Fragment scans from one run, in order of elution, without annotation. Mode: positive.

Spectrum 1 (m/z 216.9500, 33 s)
{[84.9599,999], [102.9704,97], [120.9809,26], [132.9662,67], [133.0347,29], [152.9382,35], [157.0354,154], [165.9899,26], [171.0140,68], [175.0452,141], [188.9561,167], [192.9803,34], [193.9860,704], [194.0303,25], [198.9403,27], [206.9661,66], [211.9910,26], [216.9512,641]}

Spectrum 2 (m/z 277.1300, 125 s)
{[259.1157,999], [260.1292,15]}

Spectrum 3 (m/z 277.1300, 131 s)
{[231.0772,16], [231.1140,14], [233.1291,13], [259.1156,999]}

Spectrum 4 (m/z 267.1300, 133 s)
{[103.0392,27], [121.1012,31], [137.0604,26], [147.0807,53], [161.0962,55], [165.0918,24], [179.1063,29], [183.0990,25], [189.1040,120], [203.1206,91], [221.1319,114], [222.1125,43], [231.1140,182], [232.0964,26], [235.1083,70], [249.0910,45], [249.1241,999], [250.1081,80]}

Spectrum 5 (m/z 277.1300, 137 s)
{[142.0871,12], [212.0950,15], [231.0778,37], [231.1151,25], [232.0972,18], [241.1346,20], [259.1157,999], [260.1293,18]}

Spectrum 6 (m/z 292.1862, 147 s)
{[116.0708,999], [203.1394,141], [292.1898,357]}

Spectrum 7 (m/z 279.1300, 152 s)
{[87.0441,91], [149.0236,370], [162.0915,55], [173.0963,114], [188.0943,105], [191.1068,91], [203.1189,54], [216.1034,55], [217.1360,110], [229.0977,257], [233.1289,167], [234.1144,102], [235.1449,169], [247.1083,938], [261.0868,148], [261.1237,999], [261.1613,96], [262.1063,184]}

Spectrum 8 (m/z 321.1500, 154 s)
{[122.0604,12], [138.0550,11], [259.1450,10], [275.1378,16], [289.1196,11], [303.1414,999], [304.1188,11], [321.1504,740]}

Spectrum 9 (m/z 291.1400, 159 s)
{[138.0552,12], [139.0584,13], [139.0756,29], [166.1229,15], [187.0880,24], [206.1053,13], [245.1283,12], [247.1445,12], [255.0766,11], [259.1156,999], [273.0887,19], [273.1248,39], [273.1600,22], [291.1393,692]}

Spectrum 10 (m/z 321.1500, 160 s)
{[259.1437,10], [262.2158,11], [289.1178,14], [303.1415,999], [321.1505,755]}

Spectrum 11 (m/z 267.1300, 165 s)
{[91.0542,36], [99.0443,101], [105.0702,34], [133.1015,36], [147.0808,35], [161.0963,68], [175.0762,32], [175.1121,32], [179.1072,34], [189.0909,37], [203.1183,97], [221.0797,36], [221.1307,165], [222.1127,54], [231.1135,492], [249.0876,32], [249.1242,999], [250.1067,172]}

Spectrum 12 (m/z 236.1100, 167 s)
{[100.0758,31], [102.0552,49], [117.0550,32], [159.0655,999], [176.0915,10], [183.1026,29], [190.1226,91], [208.0611,74], [208.0964,24], [218.0451,38], [218.0812,14], [218.1187,45], [219.0876,11], [219.1215,12]}

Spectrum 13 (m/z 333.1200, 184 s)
{[97.0651,12], [105.0700,11], [109.0651,9], [121.0647,10], [125.0597,9], [131.0852,10], [135.0807,10], [145.1019,10], [215.1061,9], [275.1107,255], [287.1058,9], [287.1363,11], [289.1533,10], [301.1180,9], [315.0985,23], [315.1339,56], [315.1664,11], [333.1153,999]}

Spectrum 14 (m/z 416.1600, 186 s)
{[243.1021,180], [261.1129,190], [271.0972,256], [273.1125,236], [289.1077,391], [299.0909,236], [303.0857,196], [317.1018,482], [317.1388,221], [321.0981,210], [335.1134,667], [345.0996,311], [345.1298,283], [353.1246,404], [363.1079,697], [363.1453,267], [381.1187,999], [399.1314,381]}

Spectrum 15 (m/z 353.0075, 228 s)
{[103.0543,40], [104.0622,42], [121.0651,19], [131.0494,176], [132.0572,88], [133.0650,44], [137.0604,13], [147.0807,14], [149.0600,137], [163.0757,192], [164.0836,999], [188.9233,210], [229.1221,14], [290.9878,148], [317.1385,13], [321.1444,12], [335.1160,20], [335.1591,18]}

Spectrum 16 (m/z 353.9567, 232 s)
{[215.9941,65], [243.9888,11], [259.9839,72], [271.9838,999], [287.9785,355], [308.1135,16], [319.1194,13], [335.9457,114], [336.1085,37], [336.1468,14], [337.1284,17], [353.9567,690]}

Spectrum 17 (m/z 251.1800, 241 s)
{[91.0542,11], [101.0599,25], [117.0548,999], [127.0754,17], [205.0856,13], [205.1705,57], [210.1105,10], [233.1656,165], [234.1122,16]}

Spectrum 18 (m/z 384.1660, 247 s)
{[87.0442,219], [243.1017,209], [257.1180,220], [259.1340,196], [261.1127,203], [285.1130,306], [303.1225,493], [320.1157,203], [321.1336,394], [331.1181,550], [331.1540,303], [349.1294,999], [349.1655,393], [352.1409,240], [366.1133,227], [366.1588,271], [367.1386,826], [384.1684,670]}

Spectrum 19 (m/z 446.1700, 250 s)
{[89.0598,433], [273.1120,428], [301.1065,414], [305.1029,503], [319.1181,495], [329.1384,434], [333.0972,557], [347.1125,798], [347.1504,433], [351.1057,579], [365.1205,939], [365.1645,547], [375.1477,598], [383.1336,671], [393.1107,882], [393.1623,999], [411.1215,975], [411.1685,467]}

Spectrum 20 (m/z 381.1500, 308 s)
{[157.1013,391], [187.1119,380], [211.1119,366], [215.1071,458], [229.1233,398], [243.1010,416], [243.1373,345], [257.1168,534], [271.1333,498], [275.1287,367], [285.1128,384], [299.1282,430], [303.1238,544], [317.1391,772], [335.1497,369], [345.1340,695], [349.1362,557], [363.1458,999]}

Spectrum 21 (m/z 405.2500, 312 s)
{[109.0649,18], [145.1011,16], [157.1017,20], [195.1177,17], [211.1120,19], [281.1180,22], [295.1331,19], [327.1240,19], [341.1401,23], [345.1375,16], [359.1542,20], [369.1721,19], [370.1572,20], [373.1345,21], [373.1764,15], [387.1406,32], [387.1867,23], [405.2470,999]}

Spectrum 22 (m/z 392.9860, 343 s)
{[88.0216,52], [101.0600,24], [170.9567,24], [198.0044,519], [225.9995,319], [227.0073,999], [241.1226,14], [255.1383,15], [269.1162,17], [283.1330,15], [301.1440,14], [315.1228,15], [329.1390,19], [347.1500,18], [360.0061,135], [375.1403,29], [375.1854,18], [392.9860,904]}

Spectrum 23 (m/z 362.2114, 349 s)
{[88.0395,97], [132.0479,999], [170.1178,463], [257.1861,173]}

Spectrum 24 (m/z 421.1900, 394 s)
{[105.0702,121], [109.0651,116], [121.1011,144], [133.1015,112], [135.0809,190], [173.0966,122], [217.1228,114], [269.1536,115], [283.1331,123], [297.1498,133], [311.1637,146], [343.1544,151], [357.1707,177], [385.1660,144], [389.1641,169], [403.1743,230], [403.2154,115], [421.1880,999]}

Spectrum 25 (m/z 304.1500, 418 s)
{[93.0700,20], [147.0442,351], [149.0599,220], [177.0915,32], [191.1074,18], [195.1010,22], [195.1156,18], [197.1327,54], [205.0855,23], [208.0878,37], [209.1171,33], [223.1122,676], [225.1279,49], [237.1127,45], [241.1229,109], [255.1233,30], [269.1168,268], [287.1277,999]}

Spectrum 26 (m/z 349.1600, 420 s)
{[101.0599,26], [137.0597,21], [138.0915,22], [148.0398,19], [155.0704,55], [212.1074,32], [229.1354,78], [240.1020,24], [243.1140,100], [243.1379,18], [257.1287,775], [271.1332,21], [285.1234,999], [285.1870,29], [317.1497,384], [331.1541,27], [331.1904,138], [349.1631,76]}

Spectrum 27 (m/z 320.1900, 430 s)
{[81.0704,44], [93.0704,38], [105.0704,46], [113.0599,38], [151.0759,38], [163.0392,999], [165.0549,246], [179.0714,36], [211.0972,49], [225.1289,87], [239.1085,153], [243.1402,63], [257.1179,310], [271.1348,137], [285.1119,239], [289.1434,414], [303.1231,288], [320.1873,583]}

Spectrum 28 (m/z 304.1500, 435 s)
{[147.0441,236], [149.0598,146], [155.0855,27], [161.0597,11], [173.0598,23], [195.1171,26], [197.0961,29], [197.1325,128], [207.1170,32], [208.0883,53], [223.1120,999], [225.1275,429], [241.1224,307], [251.1067,24], [269.1171,648], [287.1275,917], [304.1541,48]}

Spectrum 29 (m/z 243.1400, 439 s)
{[83.0857,191], [88.0216,527], [105.0482,417], [105.0698,40], [116.0529,795], [155.0856,29], [161.1109,999], [179.1071,32], [179.1430,41], [187.1267,43], [197.1326,74], [198.1312,132], [215.1432,43], [225.1279,49]}

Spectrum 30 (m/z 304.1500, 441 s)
{[105.0699,11], [147.0441,190], [149.0598,128], [155.0856,33], [161.0598,13], [173.0598,19], [195.1170,36], [197.0962,39], [197.1326,166], [207.1169,39], [208.0883,53], [223.1120,999], [225.1276,467], [241.1224,320], [251.1068,36], [269.1172,657], [287.1276,585], [304.1544,50]}

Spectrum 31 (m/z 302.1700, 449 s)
{[83.0858,16], [88.0218,54], [147.0443,41], [148.0217,367], [150.0375,158], [153.1388,73], [175.0327,103], [185.0812,17], [189.1276,15], [207.1381,18], [220.0907,110], [224.1154,41], [235.1332,25], [253.1079,18], [253.1433,23], [257.1104,20], [261.1097,36], [302.1687,999]}

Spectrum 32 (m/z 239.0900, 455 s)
{[95.0492,13], [105.0336,999], [117.0547,415], [123.0807,11], [133.1011,11], [149.0599,891], [161.0962,11], [163.0755,44], [163.1119,16], [179.1068,12], [193.1224,15]}

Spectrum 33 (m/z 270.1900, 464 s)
{[103.0390,24], [161.1200,14], [162.1276,14], [165.9787,18], [166.9861,16], [167.9938,194], [176.1436,999], [177.1514,17], [193.0862,18], [206.1172,18], [207.1382,16], [210.0044,193], [224.1155,15], [235.1333,15], [235.1694,13], [238.1435,20], [253.1434,18], [270.1876,60]}

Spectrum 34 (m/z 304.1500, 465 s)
{[93.0700,38], [107.0854,25], [147.0442,563], [147.0811,44], [149.0598,151], [173.0599,29], [177.0908,32], [197.0962,39], [197.1325,69], [207.1173,65], [208.0880,33], [223.1122,653], [225.1279,108], [241.1226,273], [251.1066,31], [255.1226,31], [269.1170,391], [287.1276,999]}

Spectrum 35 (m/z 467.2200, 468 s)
{[84.9599,161], [179.0383,125], [197.0486,58], [266.1065,24], [276.0908,756], [294.1013,999], [312.1114,56], [317.1175,64], [449.2739,85], [467.2235,34]}

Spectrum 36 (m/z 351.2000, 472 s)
{[93.0701,610], [95.0858,591], [105.0701,779], [107.0858,579], [109.1015,610], [133.0653,557], [143.0708,569], [145.1016,664], [159.1173,561], [213.1277,585], [217.1226,639], [231.1379,564], [273.1493,999], [287.1649,620], [315.1958,793], [319.1545,705], [333.1698,941], [333.2014,817]}

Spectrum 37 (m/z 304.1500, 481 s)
{[93.0701,33], [97.0649,33], [133.0649,43], [147.0443,367], [149.0600,165], [192.0937,26], [195.1021,26], [195.1175,34], [197.0958,25], [197.1326,34], [207.1172,529], [208.0882,43], [223.1122,978], [225.1277,421], [237.1487,39], [241.1226,270], [269.1173,247], [287.1278,999]}

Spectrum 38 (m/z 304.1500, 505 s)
{[105.0700,10], [133.0650,14], [147.0442,728], [149.0599,247], [173.0599,52], [195.1170,25], [197.0963,15], [197.1325,19], [207.1171,42], [208.0885,81], [223.1121,999], [225.1277,34], [241.1225,297], [251.1073,17], [269.1173,327], [287.1277,495]}

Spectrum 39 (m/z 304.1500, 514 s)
{[105.0701,12], [113.0598,16], [147.0442,642], [149.0599,272], [173.0599,72], [195.1172,36], [197.0965,17], [197.1326,27], [207.1169,16], [208.0885,92], [223.1121,999], [225.1277,51], [241.1225,204], [251.1069,12], [269.1172,254], [287.1277,485]}

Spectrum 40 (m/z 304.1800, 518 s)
{[113.0598,999], [147.0442,680], [149.0598,187], [173.0599,56], [195.1172,14], [197.0963,13], [197.1325,17], [208.0886,35], [223.1120,440], [225.1276,60], [241.1225,150], [269.1172,176], [287.1277,291]}

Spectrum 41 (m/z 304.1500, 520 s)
{[81.0701,24], [113.0599,317], [147.0443,772], [149.0599,212], [163.0754,17], [173.0598,29], [177.1275,17], [195.1171,32], [208.0885,72], [209.1534,27], [223.1122,999], [225.1279,45], [237.1490,17], [241.1227,381], [251.1066,25], [259.1695,32], [269.1174,281], [287.1278,391]}

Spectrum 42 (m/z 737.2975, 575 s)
{[104.9924,795], [207.0632,14], [231.0605,47], [265.1412,593], [267.1204,96], [281.1361,70], [289.1023,999], [303.1178,48], [305.1323,17], [309.1308,572], [331.1129,148], [369.1529,11], [391.1346,499], [735.4399,12]}

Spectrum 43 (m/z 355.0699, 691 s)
{[91.0058,13], [91.0575,868], [95.0858,21], [103.0755,26], [109.1013,16], [114.0737,66], [147.0223,15], [265.8592,16], [266.9996,32], [268.9789,202], [284.9774,32], [285.0097,999], [303.0198,99], [355.0706,819]}

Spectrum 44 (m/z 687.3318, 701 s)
{[142.9386,109], [179.0704,10], [339.1580,265], [371.1631,999], [604.6044,13], [687.3304,250]}

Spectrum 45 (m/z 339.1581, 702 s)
{[81.0700,15], [95.0857,17], [109.1010,13], [123.1171,15], [142.9387,846], [182.9601,9], [298.3478,39], [339.1577,999]}

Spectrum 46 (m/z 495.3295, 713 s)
{[93.0700,36], [109.0656,46], [399.3250,43], [427.3200,40], [495.3323,999]}

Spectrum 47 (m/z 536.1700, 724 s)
{[91.0574,97], [149.0450,218], [167.0556,276], [221.0845,39], [223.0640,47], [225.0432,55], [239.0951,81], [266.9989,12], [281.0508,166], [283.0304,65], [299.0615,999], [326.9648,11], [341.0182,12], [344.9768,170], [359.0288,85], [415.0369,125], [503.1077,38]}

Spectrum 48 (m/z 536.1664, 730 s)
{[91.0576,112], [149.0451,160], [167.0558,286], [221.0845,20], [223.0646,43], [225.0426,46], [239.0957,84], [281.0511,146], [283.0309,65], [299.0619,999], [344.9771,140], [359.0297,86], [415.0377,121], [503.1084,44]}

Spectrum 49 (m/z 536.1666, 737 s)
{[91.0576,86], [149.0452,137], [167.0557,296], [221.0847,18], [223.0642,40], [225.0433,47], [239.0956,65], [281.0512,138], [283.0315,46], [299.0619,999], [344.9782,158], [359.0302,108], [415.0363,131], [447.3531,12], [503.1086,32]}

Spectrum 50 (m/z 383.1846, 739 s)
{[142.9389,273], [155.0448,8], [155.8781,7], [155.9795,8], [303.2277,9], [357.2506,8], [383.1842,999]}

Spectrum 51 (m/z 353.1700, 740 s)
{[80.9482,632], [80.9865,38], [90.9768,883], [107.9669,56], [142.9388,863], [148.9827,148], [158.9650,369], [185.0251,37], [216.9217,66], [226.9530,143], [353.1741,999]}

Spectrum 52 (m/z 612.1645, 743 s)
{[91.0576,168], [223.0643,337], [223.0848,17], [225.0435,328], [227.0233,48], [239.0961,21], [268.9795,16], [281.0516,118], [283.0305,65], [285.0098,239], [297.0823,107], [299.0620,999], [300.0649,15], [355.0709,617], [356.0722,17], [357.0695,62], [371.1021,34], [373.0807,39]}

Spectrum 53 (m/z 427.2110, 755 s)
{[90.9769,7], [110.1407,7], [142.9389,155], [209.0105,7], [209.0296,7], [214.2330,7], [217.0240,7], [310.6843,8], [347.2545,32], [385.1797,33], [386.1820,237], [395.3734,14], [427.2112,999]}

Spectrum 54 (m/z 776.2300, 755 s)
{[91.0576,623], [149.0452,149], [167.0558,277], [223.0643,318], [225.0435,321], [268.9787,95], [281.0511,116], [283.0308,67], [285.0100,785], [297.0825,71], [299.0620,882], [341.0186,73], [344.9772,64], [355.0709,999], [359.0295,661], [371.1021,258], [373.0809,91], [429.0897,238]}

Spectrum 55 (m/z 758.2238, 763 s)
{[91.0576,300], [149.0452,202], [167.0557,307], [221.0840,97], [225.0435,212], [239.0953,240], [281.0508,131], [283.0302,69], [285.0108,123], [299.0619,999], [324.9895,22], [342.9975,46], [344.9777,155], [355.0699,146], [359.0296,398], [415.0372,150], [429.0891,110], [503.1071,88]}

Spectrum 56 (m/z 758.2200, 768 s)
{[91.0575,299], [149.0452,169], [167.0558,317], [221.0849,92], [225.0435,193], [239.0955,253], [281.0513,135], [283.0306,42], [285.0098,108], [299.0618,999], [341.0175,39], [342.9981,42], [344.9771,156], [355.0706,145], [359.0294,384], [415.0372,135], [429.0898,118], [503.1080,60]}

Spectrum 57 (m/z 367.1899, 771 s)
{[82.9365,33], [142.9390,639], [339.6633,39], [367.1890,999]}

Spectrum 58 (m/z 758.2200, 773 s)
{[91.0575,289], [149.0452,197], [167.0558,337], [221.0848,98], [225.0434,199], [239.0954,241], [281.0512,133], [283.0303,44], [285.0099,112], [299.0618,999], [341.0182,42], [342.9987,40], [344.9773,159], [355.0708,149], [359.0293,389], [415.0374,139], [429.0895,125], [503.1087,64]}

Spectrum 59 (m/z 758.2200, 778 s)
{[91.0575,296], [149.0452,178], [167.0557,336], [221.0849,95], [225.0435,191], [239.0953,238], [281.0511,122], [283.0304,53], [285.0099,100], [299.0618,999], [341.0196,37], [342.9987,35], [344.9771,173], [355.0703,129], [359.0292,379], [415.0374,132], [429.0897,120], [503.1097,71]}

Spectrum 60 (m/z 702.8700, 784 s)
{[90.9768,303], [158.9644,389], [216.9231,13], [226.9520,999], [294.9389,57], [362.9272,221], [430.9147,67]}

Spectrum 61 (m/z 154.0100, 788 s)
{[84.9600,999], [89.0021,226], [90.0009,486], [90.9480,69], [99.0061,124], [99.9872,199], [101.0113,439], [102.9705,154], [112.9669,807], [112.9784,159], [113.0167,75], [113.9640,180], [117.9977,118], [119.9576,106], [130.9776,178], [130.9891,92], [141.9593,128], [148.9774,70]}

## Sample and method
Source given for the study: environmental samples
Instrument: Q Exactive
Sample: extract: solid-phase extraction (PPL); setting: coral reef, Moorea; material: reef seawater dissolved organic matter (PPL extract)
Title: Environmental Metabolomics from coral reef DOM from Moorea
